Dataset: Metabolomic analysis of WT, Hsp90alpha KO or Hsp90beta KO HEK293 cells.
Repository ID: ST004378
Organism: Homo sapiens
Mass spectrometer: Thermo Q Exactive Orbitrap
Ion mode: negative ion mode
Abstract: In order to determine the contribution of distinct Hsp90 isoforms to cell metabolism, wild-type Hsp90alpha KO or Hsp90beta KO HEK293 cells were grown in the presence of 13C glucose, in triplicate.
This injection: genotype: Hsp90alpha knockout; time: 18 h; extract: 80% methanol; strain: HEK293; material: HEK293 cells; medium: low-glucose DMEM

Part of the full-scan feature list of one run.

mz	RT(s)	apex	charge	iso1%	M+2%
207.009	1018	5.6e4	-	-	-
172.062	1018	4.7e4	-	-	-
119.030	1018	4.6e4	-	-	-
130.061	1019	9.9e4	-	-	-
94.030	1019	9.1e4	-	-	-
140.024	1019	3.4e4	-	-	-
559.983	1020	6.1e4	-	-	-
365.030	1020	3.7e4	-	-	-
462.004	1022	2.3e5	-	-	-
685.105	1022	1.4e5	-	-	-
344.050	1022	8.2e4	-	-	-
446.029	1022	6.9e4	-	-	-
761.104	1022	6.6e4	-	-	-
163.025	1022	6.2e4	-	-	-
581.966	1022	4.9e4	-	-	-
196.061	1022	4.4e4	-	-	-
155.002	1023	4.2e5	-	-	-
440.022	1023	4.0e5	1	15	8
216.854	1023	8.9e4	-	-	-
213.026	1023	8.1e4	-	-	-
179.046	1023	8.0e4	-	-	-
441.998	1023	6.5e4	-	-	-
386.008	1023	6.0e4	-	-	-
324.075	1023	5.6e4	-	-	-
781.956	1023	5.1e4	-	-	-
216.051	1023	4.7e4	-	-	-
119.031	1023	4.3e4	-	-	-
167.035	1023	4.2e4	-	-	-
517.965	1023	3.9e4	-	-	-
151.061	1024	1.2e5	-	-	-
80.018	1024	9.7e4	-	-	-
121.031	1024	8.0e4	-	-	-
400.003	1024	6.6e4	-	-	-
426.023	1024	5.8e4	-	-	-
168.067	1024	3.8e4	-	-	-
284.041	1024	3.7e4	-	-	-
665.095	1024	3.6e4	-	-	-
77.718	1024	3.6e4	-	-	-
505.966	1024	3.4e4	-	-	-
119.032	1024	3.3e4	-	-	-
663.120	1025	3.8e5	1	27	13
641.138	1025	2.9e5	1	26	12
240.051	1025	2.9e5	1	14	-
364.026	1025	2.2e5	-	-	-
424.048	1025	1.3e5	-	-	-
362.031	1025	9.9e4	-	-	-
707.087	1025	6.6e4	-	-	-
783.087	1025	6.0e4	-	-	-
686.109	1025	5.9e4	-	-	-
417.994	1025	5.5e4	-	-	-
805.068	1025	5.0e4	-	-	-
128.072	1025	3.8e4	-	-	-
156.001	1025	3.6e4	-	-	-
131.046	1025	3.5e4	-	-	-
498.005	1025	3.4e4	-	-	-
110.025	1027	3.1e5	1	9	-
441.970	1027	6.8e4	-	-	-
538.000	1027	6.4e4	-	-	-
358.018	1027	5.5e4	-	-	-
687.080	1027	4.3e4	-	-	-
167.071	1027	3.3e4	-	-	-
164.047	1028	1.7e5	-	-	-
130.061	1028	1.1e5	-	-	-
463.979	1028	6.6e4	-	-	-
440.009	1028	5.4e4	-	-	-
420.045	1028	3.6e4	-	-	-
122.025	1032	1.9e5	1	13	-
155.002	1034	4.1e5	-	-	-
272.883	1034	3.8e4	-	-	-
125.044	1038	5.2e4	-	-	-
119.031	1038	3.9e4	-	-	-
130.061	1039	9.6e4	-	-	-
214.981	1039	6.5e4	-	-	-
143.021	1039	5.1e4	-	-	-
142.996	1039	3.6e4	-	-	-
328.925	1041	4.1e4	-	-	-
283.029	1041	3.5e4	-	-	-
292.958	1042	6.2e4	-	-	-
200.955	1042	4.1e4	-	-	-
164.999	1042	3.9e4	-	-	-
256.991	1043	9.3e4	-	-	-
118.970	1043	6.1e4	-	-	-
342.979	1043	4.1e4	-	-	-
166.994	1043	3.6e4	-	-	-
336.887	1045	5.5e4	-	-	-
119.040	1045	4.1e4	-	-	-
178.062	1046	1.0e5	-	-	-
130.061	1046	9.0e4	-	-	-
299.007	1046	6.1e4	-	-	-
150.056	1046	5.8e4	-	-	-
236.931	1046	5.4e4	-	-	-
380.935	1046	4.5e4	-	-	-
99.006	1047	2.8e5	-	-	-
127.001	1047	2.0e5	-	-	-
246.981	1047	9.9e4	-	-	-
280.921	1047	4.1e4	-	-	-
328.984	1047	3.4e4	-	-	-
282.958	1049	2.1e5	-	-	-
116.973	1049	2.0e5	-	-	-
298.932	1049	1.4e5	-	-	-
204.971	1049	5.8e4	-	-	-
394.907	1049	3.5e4	-	-	-
201.026	1172	3.2e5	1	10	13
178.973	1172	2.4e5	-	-	-
116.929	1172	2.3e5	-	-	-
133.014	1172	2.2e5	-	-	-
146.046	1172	1.5e5	-	-	-
142.020	1172	1.1e5	-	-	-
194.947	1172	1.1e5	-	-	-
299.006	1172	9.9e4	-	-	-
320.062	1172	9.2e4	-	-	-
254.959	1172	9.0e4	-	-	-
181.947	1172	9.0e4	-	-	-
103.004	1172	8.0e4	-	-	-
242.080	1172	7.8e4	-	-	-
134.047	1172	7.3e4	-	-	-
196.895	1172	6.5e4	-	-	-
176.936	1172	5.5e4	-	-	-
192.959	1172	5.3e4	-	-	-
270.102	1172	5.3e4	-	-	-
260.976	1172	5.2e4	-	-	-
174.947	1172	5.2e4	-	-	-
426.023	1172	5.1e4	-	-	-
305.069	1172	5.1e4	2	29	-
174.992	1172	4.9e4	-	-	-
145.098	1172	3.9e4	-	-	-
255.233	1174	8.4e4	1	15	-
132.030	1174	4.9e4	1	4	-
172.958	1174	3.7e4	-	-	-
75.009	1178	2.0e5	-	-	-
98.025	1178	2.0e5	-	-	-
191.020	1178	1.1e5	1	9	-
114.020	1178	7.8e4	-	-	-
85.004	1178	4.0e4	-	-	-
137.036	1178	3.8e4	-	-	-
84.009	1178	3.7e4	-	-	-
119.035	1182	4.3e5	-	-	-
98.025	1182	3.5e5	-	-	-
75.009	1182	3.2e5	1	3	-
83.025	1182	3.0e5	-	-	-
85.004	1182	8.9e4	-	-	-
72.993	1182	8.0e4	-	-	-
112.986	1182	8.0e4	-	-	-
102.020	1182	6.9e4	-	-	-
155.002	1182	6.4e4	-	-	-
88.988	1182	5.0e4	-	-	-
99.020	1182	4.8e4	-	-	-
96.009	1182	4.8e4	-	-	-
87.009	1182	4.7e4	-	-	-
106.041	1182	4.4e4	-	-	-
86.025	1182	4.3e4	-	-	-
107.025	1182	3.8e4	-	-	-
95.025	1182	3.4e4	-	-	-
114.020	1190	3.9e4	-	-	-
111.020	1190	3.5e4	-	-	-
146.966	1192	3.5e4	-	-	-
109.041	1192	3.4e4	-	-	-
181.947	1193	3.6e4	-	-	-
90.020	1194	3.8e4	-	-	-
108.020	1197	2.6e5	-	-	-
120.020	1197	1.6e5	-	-	-
121.028	1197	5.9e4	-	-	-
119.035	1198	4.3e5	-	-	-
99.020	1198	3.8e5	-	-	-
90.010	1198	3.7e5	-	-	-
95.025	1198	3.7e5	-	-	-
72.993	1198	3.7e5	-	-	-
84.009	1198	3.7e5	1	3	-
107.025	1198	3.6e5	-	-	-
102.020	1198	3.2e5	-	-	-
122.036	1198	3.0e5	1	7	-
91.030	1198	2.9e5	-	-	-
96.009	1198	2.6e5	-	-	-
86.025	1198	2.3e5	-	-	-
103.004	1198	2.3e5	-	-	-
74.025	1198	2.2e5	-	-	-
80.002	1198	2.1e5	-	-	-
88.004	1198	2.0e5	-	-	-
88.988	1198	2.0e5	-	-	-
93.009	1198	2.0e5	-	-	-
100.004	1198	1.7e5	-	-	-
82.030	1198	1.5e5	-	-	-
87.009	1198	1.4e5	-	-	-
89.024	1198	1.4e5	-	-	-
104.025	1198	1.3e5	-	-	-
97.004	1198	1.3e5	-	-	-
82.017	1198	1.2e5	-	-	-
89.015	1198	1.1e5	-	-	-
94.005	1198	1.1e5	-	-	-
73.017	1198	1.0e5	-	-	-
101.036	1198	8.5e4	-	-	-
89.996	1198	8.3e4	-	-	-
101.024	1198	7.9e4	-	-	-
107.013	1198	7.6e4	-	-	-
84.028	1198	7.5e4	-	-	-
72.009	1198	7.2e4	-	-	-
87.020	1198	7.0e4	-	-	-
79.030	1198	6.9e4	-	-	-
83.001	1198	6.6e4	-	-	-
107.036	1198	6.1e4	-	-	-
